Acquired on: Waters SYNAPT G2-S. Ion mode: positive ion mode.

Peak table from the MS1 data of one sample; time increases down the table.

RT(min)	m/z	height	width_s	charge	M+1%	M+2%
12.14	551.372	5.6e2	5	-	-	-
12.14	827.646	5.2e2	9	-	-	-
12.14	797.745	4.8e2	10	-	-	-
12.14	556.445	3.4e2	10	-	-	-
12.16	756.557	7.6e2	10	1	61	-
12.16	836.769	6.8e2	27	1	73	-
12.16	891.678	6.6e2	15	-	-	-
12.16	654.602	6.0e2	6	-	-	-
12.16	824.759	3.9e2	13	-	-	-
12.16	240.269	3.7e2	16	-	-	-
12.16	805.548	3.7e2	9	-	-	-
12.18	778.574	2.1e3	19	-	-	-
12.18	919.698	6.5e2	17	1	90	-
12.18	788.626	4.8e2	43	-	-	-
12.18	865.674	4.8e2	5	-	-	-
12.18	690.479	4.4e2	19	-	-	-
12.18	656.493	4.0e2	17	-	-	-
12.18	177.113	3.6e2	79	-	-	-
12.19	870.741	5.8e2	29	1	54	-
12.19	633.506	4.6e2	33	-	-	-
12.19	871.653	3.6e2	38	-	-	-
12.19	600.468	3.3e2	24	-	-	-
12.19	873.774	3.3e2	28	-	-	-
12.19	752.583	3.3e2	7	-	-	-
12.21	539.385	1.0e3	6	1	34	-
12.21	831.670	6.5e2	10	-	-	-
12.21	517.335	5.2e2	163	-	-	-
12.21	689.530	3.9e2	57	-	-	-
12.23	689.480	1.2e3	7	-	-	-
12.23	539.381	1.2e3	11	1	31	-
12.23	489.282	5.2e2	11	-	-	-
12.23	739.579	4.7e2	33	-	-	-
12.23	702.536	4.1e2	17	-	-	-
12.23	668.544	3.8e2	10	-	-	-
12.23	721.523	3.5e2	23	-	-	-
12.23	335.170	3.5e2	6	-	-	-
12.25	717.505	1.0e3	14	1	41	-
12.25	776.536	6.4e2	5	-	-	-
12.26	357.212	8.1e2	53	-	-	-
12.26	815.639	5.7e2	7	-	-	-
12.26	731.522	4.3e2	31	-	-	-
12.26	814.645	4.1e2	24	-	-	-
12.26	816.658	4.0e2	10	-	-	-
12.26	746.560	3.8e2	16	-	-	-
12.28	489.289	7.2e2	21	-	-	-
12.28	734.541	5.5e2	49	-	-	-
12.28	780.582	4.6e2	12	-	-	-
12.28	696.577	4.4e2	21	-	-	-
12.28	897.727	4.1e2	11	-	-	-
12.28	878.658	3.9e2	12	-	-	-
12.28	814.597	3.7e2	45	-	-	-
12.30	281.052	7.4e2	5	-	-	-
12.30	845.696	6.3e2	83	-	-	-
12.30	898.766	5.7e2	5	-	-	-
12.30	900.791	4.9e2	6	1	74	-
12.30	747.566	4.6e2	7	-	-	-
12.30	820.629	4.2e2	13	1	82	-
12.30	783.605	4.0e2	21	-	-	-
12.30	766.690	3.5e2	18	-	-	-
12.31	536.165	3.2e3	5	1	48	24
12.31	920.722	6.5e2	20	-	-	-
12.31	701.530	5.4e2	32	-	-	-
12.31	783.729	5.0e2	19	-	-	-
12.31	731.575	4.6e2	32	-	-	-
12.31	291.141	4.1e2	11	-	-	-
12.31	856.697	4.1e2	13	-	-	-
12.31	947.736	3.3e2	14	-	-	-
12.33	732.510	9.1e2	39	-	-	-
12.33	820.738	7.3e2	23	-	-	-
12.33	804.654	5.6e2	20	-	-	-
12.33	402.357	5.2e2	59	-	-	-
12.33	784.587	4.7e2	12	-	-	-
12.33	792.600	4.4e2	7	-	-	-
12.33	712.606	4.2e2	19	-	-	-
12.33	526.431	3.8e2	20	-	-	-
12.33	664.510	3.5e2	10	-	-	-
12.33	614.482	3.3e2	12	-	-	-
12.35	726.543	7.3e2	10	1	49	-
12.35	743.523	5.8e2	13	-	-	-
12.35	430.389	5.5e2	52	-	-	-
12.35	698.592	5.0e2	13	-	-	-
12.35	717.563	4.9e2	30	-	-	-
12.35	535.471	4.8e2	14	-	-	-
12.35	871.705	4.7e2	30	-	-	-
12.35	774.602	3.8e2	8	-	-	-
12.37	703.545	5.9e2	17	-	-	-
12.37	748.523	3.3e2	11	-	-	-
12.39	774.544	3.1e3	12	-	-	-
12.39	831.681	1.6e3	32	-	-	-
12.39	815.653	1.4e3	27	1	30	-
12.39	822.754	1.2e3	54	-	-	-
12.39	733.536	1.1e3	37	-	-	-
12.39	898.783	1.1e3	38	1	52	-
12.39	401.238	1.0e3	46	-	-	-
12.39	869.699	9.7e2	59	-	-	-
12.39	849.773	8.8e2	11	-	-	-
12.39	327.253	8.6e2	6	-	-	-
12.39	493.350	8.4e2	20	-	-	-
12.39	808.737	8.2e2	75	-	-	-
12.39	551.503	7.4e2	13	-	-	-
12.39	821.741	6.7e2	6	-	-	-
12.39	830.670	6.7e2	22	-	-	-
12.39	874.783	6.7e2	14	-	-	-
12.39	797.739	6.3e2	14	-	-	-
12.39	813.635	6.2e2	60	1	60	-
12.39	891.667	6.2e2	54	-	-	-
12.39	827.709	5.8e2	20	1	54	-
12.39	761.598	5.6e2	6	-	-	-
12.39	795.725	5.5e2	48	-	-	-
12.39	792.704	5.3e2	51	-	-	-
12.39	862.782	5.2e2	52	-	-	-
12.39	871.745	4.5e2	8	-	-	-
12.39	781.709	4.3e2	20	-	-	-
12.39	458.275	4.1e2	49	-	-	-
12.39	393.297	3.9e2	31	-	-	-
12.39	814.680	3.7e2	14	-	-	-
12.39	775.631	3.7e2	10	-	-	-
12.39	351.100	3.7e2	13	-	-	-
12.39	807.729	3.5e2	13	-	-	-
12.39	250.179	3.4e2	25	-	-	-
12.39	877.725	3.4e2	7	-	-	-
12.41	843.692	8.2e2	17	-	-	-
12.41	870.713	8.2e2	11	-	-	-
12.41	796.521	4.8e2	8	-	-	-
12.41	735.537	4.5e2	26	-	-	-
12.41	678.511	4.2e2	9	-	-	-
12.41	824.763	4.0e2	37	-	-	-
12.41	749.534	3.6e2	24	-	-	-
12.41	757.557	3.3e2	7	-	-	-
12.43	796.746	8.3e2	8	-	-	-
12.43	778.582	8.1e2	8	-	-	-
12.43	537.489	6.5e2	53	-	-	-
12.43	700.572	5.2e2	11	-	-	-
12.43	818.679	4.8e2	24	-	-	-
12.43	103.956	4.7e2	133	-	-	-
12.43	689.527	4.6e2	7	-	-	-
12.43	773.662	4.1e2	72	-	-	-
12.43	312.363	4.0e2	40	-	-	-
12.43	884.757	3.6e2	30	-	-	-
12.43	831.643	3.6e2	17	-	-	-
12.43	881.697	3.5e2	18	-	-	-
12.43	337.105	3.5e2	22	-	-	-
12.43	775.589	3.4e2	8	-	-	-
12.43	645.468	3.3e2	16	-	-	-
12.43	187.145	3.2e2	23	-	-	-
12.45	775.548	1.3e3	15	-	-	-
12.45	733.545	7.9e2	16	-	-	-
12.45	806.573	5.0e2	18	-	-	-
12.45	780.707	4.7e2	39	-	-	-
12.45	510.327	4.3e2	82	-	-	-
12.45	509.457	3.9e2	34	-	-	-
12.45	859.706	3.3e2	17	-	-	-
12.46	688.484	1.4e3	111	-	-	-
12.46	593.419	6.3e2	35	-	-	-
12.46	893.699	5.5e2	35	-	-	-
12.46	549.487	5.2e2	41	-	-	-
12.46	787.587	3.9e2	24	-	-	-
12.46	828.658	3.7e2	5	-	-	-
12.46	898.796	3.7e2	10	-	-	-
12.46	610.185	3.6e2	16	-	-	-
12.48	781.592	5.5e2	20	-	-	-
12.48	748.552	5.4e2	4	-	-	-
12.48	921.719	5.4e2	13	-	-	-
12.48	856.684	5.0e2	81	-	-	-
12.48	813.604	4.6e2	26	-	-	-
12.48	557.410	3.9e2	35	-	-	-
12.48	854.728	3.6e2	32	-	-	-
12.48	896.767	3.3e2	9	-	-	-
12.48	675.515	3.2e2	5	-	-	-
12.50	811.757	5.2e2	35	-	-	-
12.50	1052.821	4.9e2	14	-	-	-
12.50	388.393	4.2e2	30	-	-	-
12.50	728.603	3.6e2	14	-	-	-
12.50	733.509	3.5e2	11	-	-	-
12.50	909.705	3.3e2	44	-	-	-
12.51	776.543	8.3e2	19	-	-	-
12.51	789.602	4.7e2	17	-	-	-
12.51	706.515	4.4e2	11	-	-	-
12.51	863.635	4.2e2	18	-	-	-
12.51	105.955	3.7e2	20	-	-	-
12.51	704.549	3.4e2	25	-	-	-
12.51	766.564	3.3e2	11	-	-	-
12.53	816.590	6.1e3	18	1	54	-
12.53	792.579	4.8e2	4	-	-	-
12.53	747.543	4.1e2	29	-	-	-
12.53	215.126	3.9e2	101	-	-	-
12.53	700.521	3.9e2	15	-	-	-
12.53	1058.792	3.6e2	5	-	-	-
12.55	644.457	1.5e3	184	1	49	-
12.55	934.648	1.0e3	6	1	69	-
12.55	960.663	6.6e2	4	-	-	-
12.55	939.597	5.6e2	5	-	-	-
12.55	895.722	5.4e2	22	-	-	-
12.55	761.584	4.1e2	6	-	-	-
12.55	820.654	3.9e2	81	-	-	-
12.55	766.688	3.7e2	19	-	-	-
12.55	683.512	3.5e2	8	-	-	-
12.55	612.466	3.5e2	11	-	-	-
12.55	556.442	3.5e2	21	-	-	-
12.55	767.574	3.4e2	15	-	-	-
